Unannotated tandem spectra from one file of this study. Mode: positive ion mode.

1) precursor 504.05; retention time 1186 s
(244.229,671), (323.065,1298), (324.068,795), (330.100,708), (341.170,478), (342.168,532), (358.240,493), (372.250,484), (375.120,609), (383.000,811), (383.910,864), (385.108,692), (386.111,715), (387.257,517), (389.283,653), (414.185,693), (430.233,574), (442.455,514), (443.280,597), (444.051,927), (459.231,1213), (460.240,1154), (468.439,1517), (469.420,524), (485.211,3882), (486.252,10000), (487.222,2065), (494.509,1205).

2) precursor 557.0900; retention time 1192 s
(214.150,1351), (309.188,1099), (368.103,894), (375.961,2330), (383.959,853), (391.365,980), (394.291,1343), (400.046,894), (409.334,2169), (410.280,940), (425.092,838), (427.258,870), (436.205,1312), (439.205,980), (441.301,908), (443.128,1147), (466.179,1556), (482.068,1125), (496.071,1427), (498.198,1736), (511.314,837), (512.236,1807), (513.233,1205), (520.269,901), (538.265,10000), (539.283,6133), (540.292,1649), (547.223,1680).

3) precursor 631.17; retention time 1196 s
(384.221,1760), (467.466,1501), (468.432,2078), (501.120,876), (510.490,1137), (513.393,1207), (515.275,1376), (521.907,927), (531.198,1877), (534.495,1028), (556.227,990), (557.196,920), (558.252,1262), (564.233,922), (569.123,1361), (570.375,3391), (571.219,2312), (572.178,894), (573.485,1334), (586.290,2761), (587.131,1661), (587.912,981), (594.184,1646), (596.155,1033), (600.151,2368), (612.217,10000), (613.381,5923), (614.326,1942).

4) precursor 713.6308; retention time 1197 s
(327.188,2369), (351.368,1659), (438.200,4607), (456.064,1565), (508.158,1711), (528.375,1597), (535.354,1827), (552.293,2229), (567.364,3989), (568.457,1735), (575.226,1879), (583.229,1814), (585.011,3835), (599.160,2732), (626.210,1810), (630.500,1759), (653.084,1884), (654.233,1713), (655.103,1903), (656.181,1855), (669.595,1666), (670.331,6948), (671.273,3853), (696.282,10000), (697.268,7661), (698.150,6445), (698.976,3518), (701.926,2144).

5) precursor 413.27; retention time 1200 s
(232.081,2133), (233.032,2927), (246.097,1582), (251.106,1099), (266.126,1127), (283.224,1049), (285.128,1105), (296.162,1235), (298.225,1831), (299.194,1971), (301.202,5010), (322.266,3052), (323.161,2017), (352.180,1760), (353.085,2686), (354.187,1121), (366.137,1046), (367.242,1719), (368.161,1859), (369.184,1378), (370.202,1072), (377.294,1478), (394.166,6152), (395.209,10000), (396.219,3938), (403.043,1060), (404.133,2290), (404.915,1125).

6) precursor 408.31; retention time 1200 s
(227.283,1676), (228.089,1145), (245.105,3201), (246.117,2166), (250.156,2491), (266.244,1998), (278.224,1615), (288.128,1117), (292.269,1108), (293.282,1053), (294.277,1013), (310.241,1077), (317.361,2349), (323.245,1415), (324.268,1232), (347.155,3162), (348.195,1381), (349.125,997), (354.261,1599), (362.279,2251), (363.219,1627), (364.181,1026), (371.400,1559), (372.351,2335), (389.132,8613), (390.214,10000), (391.197,3848), (399.097,980).

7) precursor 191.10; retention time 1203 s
(112.076,2399), (113.045,4695), (123.027,1581), (129.174,2581), (130.130,5483), (131.118,850), (144.050,1204), (147.176,440), (155.117,1797), (172.096,1976), (173.121,10000), (174.135,1581).

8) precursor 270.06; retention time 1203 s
(124.109,464), (136.119,2277), (137.181,3186), (141.144,1005), (152.114,8105), (156.054,1043), (170.124,7246), (180.126,427), (182.224,795), (211.225,8682), (212.117,677), (224.160,548), (225.161,833), (226.176,648), (227.272,1084), (234.178,760), (237.162,460), (251.274,3911), (252.121,4993), (253.284,10000), (254.156,1290).

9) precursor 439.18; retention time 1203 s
(140.187,1818), (258.062,2006), (259.159,9150), (276.247,2185), (277.193,5190), (291.067,2974), (292.110,7769), (307.177,1719), (308.148,2455), (310.190,1434), (320.189,1475), (321.242,2920), (340.167,1748), (348.308,1567), (354.027,2168), (365.163,1615), (378.250,1550), (379.228,1646), (381.040,1832), (394.264,2156), (395.187,1743), (402.211,2311), (403.138,2001), (420.283,10000), (421.235,9590), (422.290,3816), (429.064,1985), (430.066,1802).

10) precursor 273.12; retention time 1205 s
(156.035,10000), (183.154,464), (212.144,479), (213.086,1591), (228.107,1154), (229.104,485), (254.162,1219), (255.145,2996), (256.121,499), (263.184,645), (264.085,1465).

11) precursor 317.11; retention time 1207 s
(144.067,754), (145.081,492), (196.128,764), (272.240,569), (274.182,1282), (298.125,1932), (299.127,10000), (300.195,2363).

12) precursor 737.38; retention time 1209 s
(394.192,1512), (395.092,1503), (490.333,1050), (527.120,1334), (528.276,1104), (574.075,1812), (575.136,1338), (589.190,1577), (603.066,1124), (607.285,1385), (608.484,1069), (609.380,1193), (616.294,1494), (617.225,1782), (647.117,1083), (661.210,1138), (662.281,1174), (663.225,1172), (677.154,1512), (679.351,1239), (690.893,1206), (692.252,3462), (693.191,2217), (694.086,1970), (701.042,1100), (718.230,7402), (719.209,10000), (720.299,3740).

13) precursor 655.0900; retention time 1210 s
(454.321,1744), (491.835,1942), (493.521,1475), (507.298,1371), (509.616,1631), (510.339,2417), (526.226,1464), (528.241,1600), (536.181,1558), (537.262,2229), (539.210,2408), (540.233,1483), (543.789,1527), (554.201,2952), (555.122,2539), (564.614,1342), (569.759,1486), (580.074,2649), (582.211,3293), (594.241,2191), (596.340,4846), (609.122,1851), (610.229,3889), (624.126,1752), (635.743,2820), (636.393,9390), (637.273,10000), (638.132,4109).

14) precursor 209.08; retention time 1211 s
(110.129,469), (112.112,522), (123.045,2627), (125.169,2712), (130.162,733), (136.113,2332), (138.146,804), (139.161,511), (140.158,3435), (146.979,724), (149.057,1021), (150.085,641), (151.130,2035), (153.162,698), (162.206,2256), (164.189,2668), (165.072,4082), (166.190,5566), (167.093,909), (168.194,1528), (172.996,609), (182.118,570), (186.047,798), (190.044,6982), (191.132,10000), (192.178,8164), (200.056,3799), (201.001,2163).

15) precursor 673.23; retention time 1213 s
(330.009,2126), (347.249,2617), (348.245,2600), (349.183,977), (509.215,3875), (510.323,10000), (511.339,1490), (523.315,909), (541.171,1270), (543.073,1065), (544.580,1081), (552.207,901), (562.296,918), (571.583,943), (572.254,1248), (573.258,1011), (588.120,1031), (598.975,987), (600.069,1521), (610.957,1082), (612.217,1469), (613.193,2189), (614.130,1588), (628.176,2240), (629.081,1339), (654.211,6338), (655.043,2593), (655.850,5933).

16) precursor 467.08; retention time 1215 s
(286.125,1531), (303.193,1104), (304.240,2771), (305.163,1637), (306.128,1045), (334.192,1274), (335.112,913), (338.268,2018), (346.036,3477), (347.291,1028), (366.202,1747), (367.307,923), (368.318,1343), (376.100,2230), (394.298,1324), (395.338,1174), (406.119,9985), (407.185,1451), (408.076,1183), (422.211,2285), (423.254,1032), (424.324,1018), (430.315,1282), (436.429,938), (448.212,10000), (449.190,3706), (450.240,2201), (456.936,1109).

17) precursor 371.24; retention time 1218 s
(118.132,2046), (199.123,411), (254.251,10000), (281.215,1442), (325.291,405), (352.195,1085), (353.181,1779), (354.209,924).

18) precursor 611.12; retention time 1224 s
(424.406,874), (443.200,800), (446.121,1238), (448.206,2048), (463.229,839), (476.419,801), (479.263,1517), (481.052,934), (482.240,1410), (493.266,1004), (495.117,1179), (509.125,825), (510.087,1053), (512.041,828), (521.223,1537), (536.194,1252), (538.326,906), (542.758,867), (550.162,2473), (552.244,993), (562.271,826), (566.200,3699), (567.294,1575), (574.294,922), (580.134,1044), (592.238,10000), (593.207,6558), (594.061,1929).

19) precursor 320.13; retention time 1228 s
(144.166,465), (172.119,451), (186.224,530), (191.176,424), (199.185,431), (201.000,536), (204.155,7656), (205.199,793), (226.224,766), (229.209,1741), (233.215,439), (234.221,632), (246.034,1289), (256.117,472), (257.276,431), (258.305,420), (259.139,1061), (260.177,1382), (261.145,3792), (262.189,1178), (273.231,1049), (274.249,1550), (275.264,938), (276.178,1267), (283.189,858), (301.178,10000), (302.176,6372), (303.196,3857).

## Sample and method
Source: Bacillus
Instrument: LTQ FT
Study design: Bacterial colonies of many Bacillus and Pseudomonas strains were analysed by nanoDESI MS/MS to build a molecular network of their metabolites. The design compares strains across two genera without treatments.
Preparation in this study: Bacterial colonies on agar sampled directly by nanospray desorption electrospray ionisation (nanoDESI) MS/MS on an LTQ FT instrument.
Material: bacterial colony
Method: nanoDESI LTQ FT
Data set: MS/MS networking guided analysis of molecule and gene cluster families - Figure 1
MassIVE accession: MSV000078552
